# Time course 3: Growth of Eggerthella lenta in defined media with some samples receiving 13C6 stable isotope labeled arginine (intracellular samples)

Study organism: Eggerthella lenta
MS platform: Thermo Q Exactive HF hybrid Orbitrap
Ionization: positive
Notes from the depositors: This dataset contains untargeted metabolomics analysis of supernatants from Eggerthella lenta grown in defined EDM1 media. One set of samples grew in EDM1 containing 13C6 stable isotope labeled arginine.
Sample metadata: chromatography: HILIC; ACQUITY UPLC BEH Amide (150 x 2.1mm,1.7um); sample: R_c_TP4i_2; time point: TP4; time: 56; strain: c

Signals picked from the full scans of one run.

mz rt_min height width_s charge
94.0653 6.79 3.9e4 6 -
107.0493 6.80 5.0e5 3 -
91.0543 6.80 3.1e5 3 -
166.6893 6.80 1.1e5 3 -
165.4855 6.80 1.1e5 3 -
93.0700 6.80 1.0e5 3 -
79.0545 6.80 7.3e4 2 -
190.0865 6.80 5.9e4 3 -
119.0729 6.80 5.3e4 2 -
102.0465 6.80 4.6e4 2 -
148.0758 6.80 4.6e4 3 -
196.1876 6.80 3.9e4 9 -
445.0333 6.81 3.7e5 2 -
528.9945 6.81 2.2e5 2 -
493.8825 6.81 1.8e5 3 -
130.0653 6.81 1.4e5 6 -
60.4986 6.81 1.1e5 2 -
577.8440 6.81 1.1e5 2 -
379.1691 6.81 9.7e4 3 -
215.1048 6.81 9.1e4 9 -
214.0521 6.81 8.2e4 2 -
60.4996 6.81 7.9e4 2 -
214.1312 6.81 7.2e4 4 -
266.1519 6.81 5.7e4 7 -
579.8425 6.81 5.1e4 3 -
266.0116 6.81 4.4e4 3 -
159.0267 6.81 4.1e4 28 -
167.0837 6.82 4.0e5 4 -
203.2235 6.82 1.9e5 9 -
418.1748 6.82 6.9e4 3 -
380.2184 6.83 1.6e5 4 -
247.0580 6.83 1.0e5 4 -
374.8089 6.86 3.7e5 5 -
542.7319 6.86 2.8e5 8 -
236.1410 6.86 2.2e5 6 1
79.9898 6.86 1.3e5 7 -
126.9209 6.86 1.1e5 4 -
214.1193 6.86 9.1e4 9 -
197.0687 6.86 6.2e4 7 -
794.6149 6.86 5.9e4 4 -
210.8827 6.86 5.0e4 4 -
458.7705 6.86 3.7e5 8 -
460.7686 6.86 1.5e5 8 -
544.7301 6.86 1.3e5 8 -
201.0887 6.86 1.3e5 6 -
626.6935 6.86 1.1e5 7 -
376.8072 6.86 1.0e5 8 -
63.0104 6.86 1.0e5 6 -
294.8435 6.86 7.9e4 4 -
156.0424 6.86 7.0e4 7 -
63.0114 6.86 6.6e4 8 -
712.6524 6.86 6.5e4 4 -
97.0761 6.86 4.2e4 4 -
198.1768 6.87 1.4e5 3 -
119.0857 6.87 7.1e4 14 -
628.6918 6.87 7.1e4 6 -
796.6137 6.87 4.3e4 4 -
880.5764 6.87 4.1e4 3 -
117.1387 6.88 5.2e4 15 -
214.0603 6.90 7.9e4 2 -
293.9732 6.92 7.5e4 3 -
214.9762 6.92 6.8e4 4 -
112.8959 6.94 5.7e5 9 -
77.0390 6.94 5.6e5 12 1
291.9754 6.94 3.6e5 3 -
131.6751 6.94 2.9e5 2 -
280.8187 6.94 2.6e5 4 -
120.1035 6.94 2.3e5 53 -
214.1492 6.94 2.1e5 8 -
198.1769 6.94 1.6e5 5 -
114.8929 6.94 1.3e5 12 -
459.8983 6.94 1.3e5 3 -
69.0701 6.94 1.1e5 3 -
543.8596 6.94 1.1e5 3 -
173.1285 6.94 1.0e5 3 -
375.9367 6.94 9.9e4 3 -
215.1046 6.94 9.6e4 20 -
73.0287 6.94 7.4e4 3 -
364.7800 6.94 6.1e4 5 -
196.2207 6.94 4.8e4 12 -
643.2897 6.94 4.7e4 5 -
277.0246 6.94 4.4e4 3 -
132.5293 6.94 3.6e5 3 -
131.6770 6.94 3.6e5 2 -
213.2130 6.94 1.4e5 6 -
214.9720 6.94 1.3e5 3 -
232.0271 6.94 1.3e5 4 -
282.8162 6.94 1.2e5 7 -
86.3214 6.94 9.9e4 3 -
448.7415 6.94 6.1e4 4 -
629.8187 6.94 5.8e4 2 -
450.7394 6.94 5.2e4 5 -
437.9058 6.94 5.2e4 9 -
115.0867 6.96 5.9e5 16 -
88.0758 6.96 3.4e5 7 -
439.0336 6.96 8.4e4 5 -
176.0918 6.97 2.0e5 3 -
159.0267 6.99 4.4e4 13 -
145.1703 7.01 7.3e4 23 -
130.1592 7.01 5.9e4 34 -
